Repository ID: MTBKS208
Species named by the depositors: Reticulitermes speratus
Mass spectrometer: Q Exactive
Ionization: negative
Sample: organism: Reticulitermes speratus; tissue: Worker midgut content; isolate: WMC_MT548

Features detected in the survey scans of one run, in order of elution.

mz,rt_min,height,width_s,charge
436.8138,34.52,4.3e4,73,-
309.8558,34.52,3.6e4,9,-
356.8298,34.52,3.4e4,28,-
348.8587,34.52,3.3e4,15,-
315.8923,34.52,3.2e4,45,-
403.8481,34.52,3.0e4,41,-
504.8014,34.52,2.6e4,27,-
602.4909,34.52,2.5e4,15,-
416.8453,34.52,2.3e4,9,-
261.8506,34.52,2.3e4,28,-
459.8382,34.52,2.1e4,29,-
344.8766,34.52,2.0e4,48,-
789.5900,34.52,1.9e4,10,-
440.9241,34.52,1.6e4,13,-
472.8349,34.52,1.5e4,32,-
241.8915,34.52,1.5e4,23,-
566.5130,34.52,1.5e4,10,-
332.8703,34.52,1.5e4,25,-
383.8796,34.56,2.8e4,55,-
324.9423,34.56,1.4e4,30,-
348.9836,34.60,2.5e4,50,-
361.8891,34.60,2.2e4,30,-
765.5658,34.60,1.7e4,11,-
859.5552,34.64,3.7e4,16,1
411.3832,34.68,3.7e4,16,-
236.9290,34.68,2.4e4,31,-
424.8170,34.68,1.6e4,45,-
519.2372,34.72,4.5e4,11,-
582.3739,34.72,4.4e4,9,-
1079.4613,34.72,4.1e4,13,-
949.5040,34.72,4.0e4,13,-
862.5308,34.72,3.7e4,25,-
952.5064,34.72,3.7e4,13,-
1018.4929,34.72,3.6e4,16,-
946.4947,34.72,3.4e4,13,-
299.9599,34.72,2.8e4,78,-
1024.5092,34.72,2.8e4,16,-
772.5917,34.72,2.4e4,13,-
252.9960,34.72,2.3e4,20,-
504.0774,34.72,2.2e4,25,-
315.9644,34.72,2.1e4,20,-
253.9600,34.72,1.8e4,28,-
241.9458,34.72,1.6e4,45,-
283.9097,34.75,2.4e4,46,-
361.9702,34.75,1.7e4,48,-
239.1282,34.75,1.7e4,11,-
295.0430,34.75,1.4e4,41,-
624.5190,34.79,3.1e4,11,-
523.3296,34.82,3.4e4,18,-
339.1990,34.82,2.9e4,50,-
322.8857,34.82,2.3e4,24,-
504.8019,34.82,1.7e4,9,-
300.0045,34.82,1.5e4,26,-
572.4789,34.86,2.6e4,16,-
356.8301,34.90,2.3e4,11,-
984.5399,34.94,3.3e4,26,-
355.1002,34.94,2.7e4,35,-
480.9890,34.94,2.7e4,16,-
224.9644,34.97,2.2e4,53,-
377.9372,34.97,2.1e4,59,-
232.9308,35.01,3.6e4,35,-
371.0038,35.01,2.7e4,53,-
277.1441,35.01,2.5e4,18,-
258.9828,35.01,1.7e4,42,-
950.5447,35.04,2.9e4,15,-
280.9825,35.04,2.9e4,44,-
772.5901,35.08,4.2e4,11,-
264.0297,35.08,2.8e4,63,-
877.5788,35.12,4.0e4,17,-
242.1756,35.12,2.2e4,33,-
856.5296,35.16,3.1e4,19,-
755.5084,35.19,1.7e4,11,-
790.4545,35.22,4.3e4,12,-
371.8996,35.22,2.5e4,19,-
320.8855,35.22,2.2e4,15,-
248.9089,35.22,1.4e4,15,-
864.4528,35.26,3.0e4,10,-
348.8949,35.26,2.8e4,17,-
403.8479,35.26,2.8e4,10,-
348.9837,35.26,2.7e4,19,-
308.9346,35.26,2.0e4,15,-
226.9653,35.26,1.7e4,15,-
777.6100,35.30,4.2e4,15,-
288.9360,35.30,3.4e4,19,-
286.9693,35.30,1.7e4,11,-
275.9058,35.30,1.6e4,12,-
394.8909,35.33,3.7e4,17,-
660.7078,35.33,3.3e4,13,-
356.8296,35.33,2.7e4,17,-
323.8994,35.33,2.6e4,13,-
361.9700,35.33,2.2e4,17,-
303.9128,35.37,4.2e4,22,-
325.1834,35.37,3.2e4,20,-
257.9185,35.37,2.5e4,19,-
299.9184,35.37,2.1e4,15,-
379.9352,35.37,1.8e4,19,-
391.8509,35.37,1.6e4,9,-
229.8734,35.45,3.2e4,16,-
257.9536,35.53,3.7e4,38,-
249.0666,35.72,3.8e4,664,-
